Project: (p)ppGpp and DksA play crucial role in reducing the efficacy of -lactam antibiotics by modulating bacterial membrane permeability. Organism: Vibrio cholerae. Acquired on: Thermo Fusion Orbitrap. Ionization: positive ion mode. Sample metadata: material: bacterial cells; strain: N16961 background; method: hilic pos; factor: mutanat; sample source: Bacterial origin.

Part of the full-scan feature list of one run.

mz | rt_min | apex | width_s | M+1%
454.9090 | 3.34 | 1.5e4 | 7 | -
456.9065 | 3.34 | 1.1e4 | 7 | -
492.8649 | 3.34 | 9.7e3 | 9 | -
429.9775 | 3.34 | 9.5e3 | 11 | -
438.9353 | 3.34 | 8.6e3 | 7 | -
780.9485 | 3.34 | 8.6e3 | 26 | -
872.8518 | 3.34 | 7.6e3 | 16 | -
384.9718 | 3.34 | 7.0e3 | 25 | -
217.1183 | 3.34 | 5.6e3 | 9 | -
228.0978 | 3.34 | 5.4e3 | 9 | -
184.1444 | 3.34 | 5.1e3 | 9 | -
722.9897 | 3.37 | 6.5e4 | 26 | 26
220.1179 | 3.37 | 2.8e4 | 9 | -
991.0704 | 3.37 | 2.2e4 | 23 | -
782.9453 | 3.37 | 1.1e4 | 17 | -
404.9559 | 3.37 | 6.4e3 | 11 | -
116.0707 | 3.37 | 5.1e3 | 11 | -
227.0428 | 3.40 | 6.0e4 | 12 | -
329.0258 | 3.40 | 3.1e4 | 30 | -
189.0870 | 3.40 | 2.3e4 | 11 | -
650.0610 | 3.40 | 2.2e4 | 26 | -
137.0279 | 3.40 | 1.4e4 | 14 | -
200.1646 | 3.40 | 1.3e4 | 16 | -
211.0688 | 3.40 | 1.0e4 | 9 | -
137.1383 | 3.40 | 9.0e3 | 17 | -
272.0956 | 3.40 | 7.6e3 | 17 | -
136.6207 | 3.43 | 2.1e4 | 14 | -
137.4729 | 3.43 | 2.1e4 | 19 | -
308.4780 | 3.43 | 1.7e4 | 23 | -
201.4177 | 3.43 | 1.7e4 | 9 | -
136.9519 | 3.43 | 1.4e4 | 21 | -
137.0644 | 3.43 | 1.3e4 | 19 | -
975.0965 | 3.43 | 1.3e4 | 23 | 61
267.9195 | 3.43 | 1.2e4 | 17 | -
865.1873 | 3.43 | 1.2e4 | 21 | -
306.9763 | 3.43 | 1.1e4 | 25 | -
139.0462 | 3.43 | 1.1e4 | 21 | -
711.0105 | 3.43 | 1.1e4 | 12 | -
561.1564 | 3.43 | 9.9e3 | 17 | -
137.0627 | 3.43 | 9.3e3 | 19 | -
404.1427 | 3.43 | 8.9e3 | 23 | -
302.2325 | 3.43 | 8.9e3 | 23 | -
306.2638 | 3.43 | 8.2e3 | 16 | -
306.7294 | 3.43 | 7.5e3 | 23 | -
633.0832 | 3.46 | 3.5e4 | 25 | 26
707.0157 | 3.46 | 3.3e4 | 26 | 30
137.0658 | 3.46 | 2.2e4 | 16 | -
137.0256 | 3.46 | 2.1e4 | 23 | -
307.1092 | 3.46 | 1.2e4 | 12 | -
676.0761 | 3.46 | 1.2e4 | 25 | -
271.0882 | 3.46 | 9.8e3 | 19 | -
305.6202 | 3.46 | 9.7e3 | 21 | -
282.0834 | 3.46 | 9.5e3 | 21 | -
324.0423 | 3.46 | 9.2e3 | 17 | -
253.0567 | 3.46 | 7.8e3 | 19 | -
309.2467 | 3.46 | 6.5e3 | 85 | -
762.9431 | 3.46 | 6.0e3 | 16 | -
221.1383 | 3.46 | 5.6e3 | 30 | -
839.2881 | 3.46 | 5.6e3 | 9 | -
268.0696 | 3.46 | 5.3e3 | 17 | -
162.0761 | 3.49 | 5.9e4 | 12 | -
651.0548 | 3.49 | 5.0e4 | 25 | 30
117.0911 | 3.49 | 4.3e4 | 138 | -
202.1440 | 3.49 | 3.3e4 | 9 | -
901.1642 | 3.49 | 3.2e4 | 21 | -
224.0778 | 3.49 | 2.7e4 | 23 | -
110.0350 | 3.49 | 2.5e4 | 23 | -
202.3476 | 3.49 | 2.4e4 | 9 | -
430.1569 | 3.49 | 2.2e4 | 10 | -
202.0115 | 3.49 | 2.1e4 | 9 | -
390.1619 | 3.49 | 1.7e4 | 25 | -
635.0629 | 3.49 | 1.7e4 | 23 | -
726.9839 | 3.49 | 1.7e4 | 26 | -
203.0810 | 3.49 | 1.3e4 | 25 | -
137.1398 | 3.49 | 1.2e4 | 19 | -
144.0655 | 3.49 | 1.2e4 | 12 | -
123.1168 | 3.49 | 9.3e3 | 7 | -
292.0672 | 3.49 | 8.6e3 | 21 | -
367.0562 | 3.49 | 6.9e3 | 23 | -
306.2428 | 3.49 | 6.6e3 | 154 | -
660.1023 | 3.49 | 5.8e3 | 16 | -
203.1772 | 3.52 | 7.2e4 | 9 | 14
102.0914 | 3.52 | 6.8e4 | 16 | -
597.1066 | 3.52 | 5.9e4 | 25 | 20
158.1539 | 3.52 | 4.6e4 | 12 | -
573.1090 | 3.52 | 3.8e4 | 23 | 27
651.0365 | 3.52 | 3.4e4 | 25 | -
881.1611 | 3.52 | 2.1e4 | 17 | 56
201.4189 | 3.52 | 2.1e4 | 9 | -
903.1618 | 3.52 | 1.8e4 | 16 | -
296.2099 | 3.52 | 1.6e4 | 10 | -
843.2051 | 3.52 | 1.6e4 | 12 | -
262.0336 | 3.52 | 1.4e4 | 21 | -
552.1798 | 3.52 | 1.0e4 | 17 | -
310.0395 | 3.52 | 9.8e3 | 21 | -
977.0941 | 3.52 | 9.0e3 | 23 | -
617.1957 | 3.52 | 8.7e3 | 16 | -
237.0617 | 3.52 | 8.5e3 | 10 | -
99.0806 | 3.52 | 8.2e3 | 133 | -
383.9773 | 3.52 | 8.0e3 | 17 | -
330.0292 | 3.52 | 7.8e3 | 16 | -
307.3584 | 3.52 | 7.4e3 | 21 | -
467.1679 | 3.52 | 7.1e3 | 25 | -
136.9534 | 3.52 | 7.0e3 | 17 | -
301.0779 | 3.52 | 6.1e3 | 16 | -
269.3453 | 3.52 | 6.1e3 | 17 | -
303.0938 | 3.52 | 6.0e3 | 16 | -
85.0648 | 3.52 | 5.8e3 | 10 | -
321.0234 | 3.52 | 5.8e3 | 19 | -
153.1274 | 3.52 | 5.4e3 | 23 | -
199.0011 | 3.52 | 5.2e3 | 30 | -
323.0388 | 3.55 | 6.0e4 | 26 | -
553.1637 | 3.55 | 4.5e4 | 19 | 21
591.1195 | 3.55 | 3.6e4 | 21 | 31
266.0884 | 3.55 | 3.5e4 | 23 | -
202.1533 | 3.55 | 2.4e4 | 9 | -
202.9458 | 3.55 | 2.2e4 | 12 | -
590.1358 | 3.55 | 2.2e4 | 19 | 37
534.1689 | 3.55 | 1.9e4 | 19 | -
993.0684 | 3.55 | 1.7e4 | 23 | 38
202.1461 | 3.55 | 1.6e4 | 14 | -
289.0544 | 3.55 | 1.5e4 | 23 | -
310.0514 | 3.55 | 1.1e4 | 17 | -
269.1431 | 3.55 | 1.0e4 | 17 | -
492.1585 | 3.55 | 7.7e3 | 19 | -
268.8301 | 3.55 | 7.6e3 | 19 | -
329.1461 | 3.55 | 7.5e3 | 23 | -
216.1594 | 3.55 | 7.4e3 | 23 | -
572.1251 | 3.55 | 6.2e3 | 14 | -
289.2374 | 3.55 | 5.6e3 | 53 | -
535.1531 | 3.58 | 4.1e4 | 19 | 16
175.0016 | 3.58 | 3.2e4 | 28 | -
260.1605 | 3.58 | 3.1e4 | 25 | -
304.0444 | 3.58 | 1.2e4 | 23 | -
283.0673 | 3.58 | 1.2e4 | 23 | -
306.9810 | 3.58 | 1.1e4 | 19 | -
921.1358 | 3.58 | 9.4e3 | 19 | -
167.0814 | 3.58 | 8.3e3 | 16 | -
282.2792 | 3.58 | 6.6e3 | 71 | -
405.1266 | 3.58 | 6.5e3 | 17 | -
159.0277 | 3.58 | 6.3e3 | 21 | -
293.0284 | 3.58 | 6.1e3 | 21 | -
727.9880 | 3.58 | 5.1e3 | 9 | -
284.0988 | 3.61 | 3.5e4 | 23 | 16
322.0548 | 3.61 | 3.4e4 | 25 | -
119.0353 | 3.61 | 1.8e4 | 23 | -
312.1303 | 3.61 | 1.1e4 | 23 | -
255.0724 | 3.61 | 1.1e4 | 21 | -
269.0326 | 3.61 | 8.7e3 | 23 | -
616.0826 | 3.61 | 5.6e3 | 16 | -
309.0481 | 3.64 | 5.6e4 | 26 | -
325.1255 | 3.64 | 3.9e4 | 25 | 18
313.1254 | 3.64 | 3.0e4 | 26 | -
385.3425 | 3.64 | 2.7e4 | 11 | -
328.1380 | 3.64 | 1.9e4 | 16 | -
137.0609 | 3.64 | 1.5e4 | 23 | -
307.1117 | 3.64 | 1.2e4 | 21 | -
233.1496 | 3.66 | 3.6e4 | 11 | 11
203.1390 | 3.66 | 7.7e3 | 9 | -
800.1065 | 3.72 | 4.7e4 | 9 | 33
442.1194 | 3.72 | 2.9e4 | 11 | -
574.1407 | 3.72 | 1.6e4 | 7 | -
784.1329 | 3.72 | 9.8e3 | 7 | -
480.0754 | 3.72 | 9.6e3 | 7 | -
451.1434 | 3.72 | 8.1e3 | 7 | -
536.1848 | 3.72 | 8.1e3 | 7 | -
423.1484 | 3.72 | 7.4e3 | 9 | -
516.8623 | 3.72 | 6.3e3 | 9 | -
421.1341 | 3.72 | 5.8e3 | 9 | -
532.0260 | 3.75 | 2.5e4 | 7 | -
605.9587 | 3.75 | 2.3e4 | 11 | -
530.8389 | 3.75 | 1.9e4 | 11 | -
528.8416 | 3.75 | 1.8e4 | 11 | -
514.8649 | 3.75 | 1.7e4 | 9 | -
607.9558 | 3.75 | 1.7e4 | 11 | -
512.8678 | 3.75 | 1.4e4 | 11 | -
589.9847 | 3.75 | 1.3e4 | 11 | -
496.0492 | 3.75 | 1.3e4 | 9 | -
591.9819 | 3.75 | 1.2e4 | 9 | -
454.9091 | 3.75 | 1.2e4 | 11 | -
534.0233 | 3.75 | 1.1e4 | 9 | -
456.9065 | 3.75 | 1.0e4 | 12 | -
604.7717 | 3.75 | 9.5e3 | 7 | -
681.8885 | 3.75 | 8.9e3 | 11 | -
314.0917 | 3.75 | 8.0e3 | 21 | -
166.0723 | 3.75 | 7.7e3 | 21 | -
261.1961 | 3.75 | 7.5e3 | 14 | -
440.9324 | 3.75 | 7.4e3 | 9 | -
326.1572 | 3.75 | 6.1e3 | 21 | -
494.8624 | 3.75 | 5.7e3 | 11 | -
492.8648 | 3.75 | 5.1e3 | 18 | -
258.1700 | 3.78 | 4.7e4 | 12 | 16
298.1146 | 3.78 | 3.9e4 | 23 | 13
588.7972 | 3.78 | 6.6e3 | 11 | -
683.0754 | 3.78 | 6.5e3 | 9 | -
357.2402 | 3.78 | 6.3e3 | 99 | -
200.0230 | 3.78 | 5.5e3 | 11 | -
524.3069 | 3.78 | 5.4e3 | 28 | -
397.8337 | 3.81 | 2.0e4 | 18 | -
336.0706 | 3.81 | 1.4e4 | 21 | -
339.8751 | 3.81 | 1.2e4 | 14 | -
472.9533 | 3.81 | 1.1e4 | 12 | -
566.0438 | 3.81 | 9.9e3 | 12 | -
375.8336 | 3.81 | 7.6e3 | 9 | -
411.8104 | 3.84 | 2.7e4 | 16 | -
248.0181 | 3.84 | 2.1e4 | 18 | -
395.8364 | 3.84 | 1.8e4 | 18 | -
210.0622 | 3.84 | 1.6e4 | 20 | -
337.8777 | 3.84 | 1.4e4 | 16 | -
197.1146 | 3.84 | 8.9e3 | 16 | -
107.0704 | 3.84 | 7.1e3 | 64 | -
290.1712 | 3.84 | 6.5e3 | 9 | -
104.9924 | 3.84 | 5.7e3 | 28 | -
303.1061 | 3.87 | 7.9e4 | 16 | 13
325.0881 | 3.87 | 2.9e4 | 14 | -
184.0465 | 3.87 | 2.3e4 | 18 | -
488.9272 | 3.87 | 2.2e4 | 14 | -
490.9246 | 3.87 | 1.7e4 | 14 | -
415.8049 | 3.87 | 1.6e4 | 16 | -
181.0469 | 3.87 | 1.2e4 | 20 | -
399.8311 | 3.87 | 1.1e4 | 16 | -
545.6988 | 3.87 | 1.1e4 | 18 | -
457.1095 | 3.87 | 1.1e4 | 14 | -
547.6961 | 3.87 | 1.1e4 | 16 | -
487.7402 | 3.87 | 9.7e3 | 14 | -
474.9507 | 3.87 | 9.6e3 | 12 | -
471.7663 | 3.87 | 8.3e3 | 11 | -
167.0676 | 3.87 | 8.3e3 | 18 | -
564.3379 | 3.87 | 7.9e3 | 80 | -
438.8294 | 3.87 | 6.7e3 | 12 | -
236.1572 | 3.87 | 6.2e3 | 9 | -
440.8268 | 3.87 | 6.2e3 | 12 | -
152.0797 | 3.87 | 5.6e3 | 14 | -
565.6673 | 3.87 | 5.5e3 | 12 | -
344.0160 | 3.87 | 5.4e3 | 14 | -
226.0571 | 3.87 | 5.3e3 | 12 | -
377.8312 | 3.87 | 5.2e3 | 12 | -
183.0625 | 3.90 | 5.7e4 | 20 | -
153.0538 | 3.90 | 5.0e4 | 20 | -
210.1098 | 3.90 | 4.2e4 | 20 | -
168.0516 | 3.90 | 4.0e4 | 20 | -
413.8076 | 3.90 | 3.7e4 | 16 | -
191.0096 | 3.90 | 3.3e4 | 18 | -
211.9945 | 3.90 | 3.0e4 | 18 | -
154.0836 | 3.90 | 2.0e4 | 21 | -
153.0407 | 3.90 | 1.4e4 | 20 | -
561.6727 | 3.90 | 1.3e4 | 14 | -
290.0860 | 3.90 | 1.1e4 | 20 | -
257.9426 | 3.90 | 1.1e4 | 16 | -
414.9948 | 3.90 | 9.6e3 | 14 | -
263.9452 | 3.90 | 9.4e3 | 16 | -
379.9926 | 3.90 | 8.8e3 | 21 | -
627.1869 | 3.90 | 8.7e3 | 9 | -
247.9713 | 3.90 | 8.5e3 | 14 | -
638.7899 | 3.90 | 8.4e3 | 9 | -
334.1120 | 3.90 | 8.0e3 | 14 | -
180.0629 | 3.90 | 6.5e3 | 14 | -
359.9835 | 3.90 | 6.1e3 | 25 | -
166.0360 | 3.90 | 5.9e3 | 16 | -
342.0593 | 3.90 | 5.8e3 | 9 | -
364.8969 | 3.90 | 5.6e3 | 12 | -
221.0184 | 3.90 | 5.5e3 | 20 | -
241.9478 | 3.90 | 5.1e3 | 9 | -
248.1857 | 3.90 | 5.1e3 | 32 | -
155.0676 | 3.93 | 2.9e4 | 20 | -
563.6702 | 3.93 | 9.1e3 | 18 | -
306.1171 | 3.93 | 8.3e3 | 12 | -
140.0567 | 3.93 | 8.1e3 | 18 | -
637.6027 | 3.93 | 7.7e3 | 12 | -
695.5615 | 3.93 | 6.9e3 | 11 | -
135.0302 | 3.93 | 6.8e3 | 14 | -
559.6758 | 3.93 | 6.6e3 | 12 | -
485.7431 | 3.93 | 6.3e3 | 14 | -
230.1581 | 3.93 | 6.2e3 | 14 | -
543.7019 | 3.93 | 6.2e3 | 12 | -
639.6005 | 3.93 | 5.3e3 | 9 | -
381.8597 | 3.93 | 5.2e3 | 12 | -
392.2281 | 3.93 | 5.1e3 | 16 | -
202.0126 | 3.93 | 5.1e3 | 12 | -
182.0785 | 3.96 | 1.8e4 | 21 | -
663.4538 | 3.96 | 1.6e4 | 67 | 45
219.0028 | 3.96 | 1.3e4 | 18 | -
156.0517 | 3.96 | 1.2e4 | 20 | -
368.2416 | 3.96 | 7.5e3 | 196 | -
621.6291 | 3.96 | 5.6e3 | 9 | -
124.9227 | 3.96 | 5.1e3 | 11 | -
446.2385 | 3.99 | 1.8e4 | 164 | -
300.1377 | 3.99 | 8.5e3 | 21 | -
502.2437 | 3.99 | 7.3e3 | 71 | -
291.2166 | 4.02 | 4.7e4 | 343 | -
305.2687 | 4.02 | 1.9e4 | 214 | -
227.1755 | 4.02 | 8.2e3 | 16 | -
200.1839 | 4.02 | 7.9e3 | 11 | -
427.3784 | 4.02 | 5.8e3 | 60 | -
184.1808 | 4.02 | 5.6e3 | 50 | -
250.2013 | 4.05 | 5.3e4 | 345 | -
287.7798 | 4.05 | 1.9e4 | 57 | -
188.8252 | 4.05 | 1.8e4 | 50 | -
395.1422 | 4.05 | 1.0e4 | 7 | -
271.8059 | 4.05 | 1.0e4 | 39 | -
842.6377 | 4.05 | 9.7e3 | 34 | -
380.6725 | 4.05 | 9.5e3 | 41 | -
511.5750 | 4.05 | 9.4e3 | 48 | -
269.0993 | 4.05 | 8.9e3 | 76 | -
885.4574 | 4.05 | 8.8e3 | 30 | -
862.5311 | 4.05 | 7.7e3 | 34 | -
685.2037 | 4.05 | 6.7e3 | 95 | -
139.0696 | 4.05 | 5.8e3 | 50 | -
367.2381 | 4.08 | 2.8e4 | 170 | -
264.7554 | 4.08 | 2.6e4 | 51 | -
836.6461 | 4.08 | 1.4e4 | 32 | -
859.5729 | 4.08 | 1.1e4 | 34 | -
887.4546 | 4.08 | 1.0e4 | 28 | -
845.5962 | 4.08 | 9.1e3 | 32 | -
98.9189 | 4.08 | 8.8e3 | 60 | -
419.6711 | 4.08 | 8.7e3 | 35 | -
901.4314 | 4.08 | 8.2e3 | 32 | -
218.1024 | 4.08 | 6.8e3 | 12 | -
323.2986 | 4.08 | 6.5e3 | 74 | -
899.4348 | 4.08 | 6.3e3 | 32 | -
927.3166 | 4.08 | 5.3e3 | 20 | -
131.0816 | 4.08 | 5.3e3 | 57 | -
844.6353 | 4.08 | 5.1e3 | 14 | -
244.7869 | 4.11 | 2.8e4 | 53 | -
186.8283 | 4.11 | 2.5e4 | 57 | -
152.1070 | 4.11 | 2.0e4 | 9 | -
213.8472 | 4.11 | 1.9e4 | 51 | -
121.0397 | 4.11 | 1.7e4 | 11 | -
838.6432 | 4.11 | 1.7e4 | 30 | -
136.0216 | 4.11 | 1.6e4 | 129 | -
414.6180 | 4.11 | 1.3e4 | 48 | -
437.6424 | 4.11 | 1.2e4 | 48 | -
884.4966 | 4.11 | 8.8e3 | 28 | -
435.6451 | 4.11 | 8.2e3 | 44 | -
868.5224 | 4.11 | 7.4e3 | 25 | -
302.7456 | 4.11 | 6.4e3 | 28 | -
389.0951 | 4.11 | 6.0e3 | 39 | -
924.3581 | 4.11 | 5.9e3 | 23 | -
289.2374 | 4.11 | 5.4e3 | 14 | -
502.2648 | 4.11 | 5.3e3 | 21 | -
394.3469 | 4.11 | 5.2e3 | 43 | -
578.3173 | 4.11 | 5.1e3 | 28 | -
140.0473 | 4.11 | 5.1e3 | 7 | -
338.6880 | 4.14 | 3.8e4 | 55 | -
680.4803 | 4.14 | 2.9e4 | 163 | 55
318.7195 | 4.14 | 2.7e4 | 51 | -
366.9263 | 4.14 | 1.6e4 | 14 | -
252.1887 | 4.14 | 1.5e4 | 343 | -
347.7358 | 4.14 | 1.5e4 | 44 | -
542.5144 | 4.14 | 1.5e4 | 43 | -
861.5701 | 4.14 | 1.2e4 | 34 | -
684.2031 | 4.14 | 1.1e4 | 87 | -
309.2273 | 4.14 | 1.0e4 | 218 | -
439.6397 | 4.14 | 9.2e3 | 39 | -
277.0198 | 4.14 | 9.2e3 | 11 | -
882.4995 | 4.14 | 8.8e3 | 35 | -
906.3868 | 4.14 | 8.4e3 | 30 | -
442.8564 | 4.14 | 7.4e3 | 9 | -
359.9836 | 4.14 | 6.8e3 | 32 | -
424.8850 | 4.14 | 6.2e3 | 7 | -
512.1737 | 4.14 | 6.2e3 | 7 | -
922.3605 | 4.14 | 6.2e3 | 30 | -
284.8054 | 4.14 | 6.0e3 | 18 | -
848.5542 | 4.14 | 5.6e3 | 14 | -
260.0877 | 4.14 | 5.6e3 | 12 | -
273.1673 | 4.14 | 5.5e3 | 27 | -
792.7905 | 4.14 | 5.3e3 | 12 | -
871.4809 | 4.14 | 5.3e3 | 21 | -
262.7580 | 4.17 | 5.8e4 | 53 | -
260.7609 | 4.17 | 5.4e4 | 55 | -
353.2224 | 4.17 | 2.9e4 | 177 | -
394.6493 | 4.17 | 2.9e4 | 48 | -
292.9937 | 4.17 | 2.7e4 | 12 | -
396.6466 | 4.17 | 2.7e4 | 48 | -
289.7771 | 4.17 | 1.8e4 | 46 | -
485.2577 | 4.17 | 1.5e4 | 83 | -
843.5988 | 4.17 | 1.4e4 | 21 | -
378.6753 | 4.17 | 1.2e4 | 50 | -
880.5021 | 4.17 | 1.1e4 | 27 | -
857.5756 | 4.17 | 1.0e4 | 35 | -
345.7385 | 4.17 | 1.0e4 | 39 | -
903.4290 | 4.17 | 1.0e4 | 28 | -
170.8544 | 4.17 | 9.3e3 | 55 | -
863.5673 | 4.17 | 8.7e3 | 28 | -
306.2639 | 4.17 | 8.4e3 | 57 | -
350.9524 | 4.17 | 8.0e3 | 12 | -
883.4601 | 4.17 | 7.4e3 | 28 | -
908.3840 | 4.17 | 7.3e3 | 27 | -
878.5051 | 4.17 | 7.3e3 | 25 | -
756.9230 | 4.17 | 6.4e3 | 18 | -
219.1340 | 4.17 | 6.0e3 | 9 | -
247.0939 | 4.17 | 5.5e3 | 83 | -
945.2877 | 4.17 | 5.2e3 | 16 | -
590.7215 | 4.17 | 5.1e3 | 7 | -
138.0662 | 4.20 | 5.8e4 | 255 | -
123.0792 | 4.20 | 4.3e4 | 233 | -
322.7140 | 4.20 | 2.1e4 | 53 | -
96.9219 | 4.20 | 2.1e4 | 60 | -
490.2648 | 4.20 | 1.7e4 | 179 | -
246.1700 | 4.20 | 1.7e4 | 35 | -
